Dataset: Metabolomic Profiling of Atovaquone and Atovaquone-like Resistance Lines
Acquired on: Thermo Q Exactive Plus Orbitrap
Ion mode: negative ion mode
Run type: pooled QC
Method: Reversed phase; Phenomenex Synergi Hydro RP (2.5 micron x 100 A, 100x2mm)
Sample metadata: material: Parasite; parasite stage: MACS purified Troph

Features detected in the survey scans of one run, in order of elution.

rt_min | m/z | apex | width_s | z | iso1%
14.84 | 371.171 | 1.0e5 | 8 | - | -
14.84 | 140.676 | 8.6e4 | 7 | - | -
14.85 | 163.061 | 3.6e5 | 7 | - | -
14.85 | 362.602 | 2.6e5 | 6 | 2 | 38
14.85 | 565.083 | 8.6e4 | 5 | 2 | 58
14.86 | 457.208 | 5.3e5 | 5 | 1 | 27
14.86 | 196.025 | 3.3e5 | 7 | 1 | 13
14.86 | 180.034 | 2.2e5 | 6 | - | -
14.86 | 479.178 | 1.4e5 | 5 | - | -
14.86 | 306.077 | 1.1e5 | 10 | - | -
14.87 | 140.072 | 4.8e5 | 6 | 1 | 8
14.87 | 389.556 | 4.6e5 | 5 | 2 | 33
14.87 | 137.024 | 4.5e5 | 6 | 1 | 7
14.87 | 289.010 | 1.8e5 | 6 | - | -
14.87 | 240.124 | 1.8e5 | 12 | - | -
14.87 | 539.128 | 1.7e5 | 4 | - | -
14.87 | 175.036 | 1.7e5 | 4 | - | -
14.87 | 169.051 | 1.7e5 | 10 | - | -
14.87 | 357.220 | 1.6e5 | 7 | - | -
14.87 | 438.081 | 1.4e5 | 2 | - | -
14.87 | 125.061 | 1.1e5 | 10 | - | -
14.87 | 530.629 | 9.5e4 | 4 | - | -
14.87 | 482.240 | 9.3e4 | 3 | - | -
14.88 | 203.093 | 2.0e5 | 12 | - | -
14.89 | 547.733 | 5.2e5 | 6 | 2 | 59
14.89 | 397.060 | 4.4e5 | 3 | - | -
14.89 | 305.045 | 3.1e5 | 18 | - | -
14.89 | 430.114 | 1.5e5 | 3 | - | -
14.89 | 503.959 | 1.5e5 | 6 | - | -
14.89 | 579.185 | 1.5e5 | 3 | 2 | 75
14.90 | 165.019 | 4.1e5 | 20 | - | -
14.90 | 396.994 | 3.4e5 | 6 | - | -
14.90 | 354.984 | 2.8e5 | 6 | - | -
14.90 | 202.108 | 2.6e5 | 14 | - | -
14.90 | 234.090 | 9.1e4 | 13 | - | -
14.90 | 353.030 | 8.9e4 | 5 | - | -
14.91 | 168.103 | 2.6e5 | 9 | - | -
14.91 | 402.011 | 2.0e5 | 12 | - | -
14.91 | 203.093 | 1.8e5 | 7 | - | -
14.91 | 337.035 | 1.2e5 | 5 | - | -
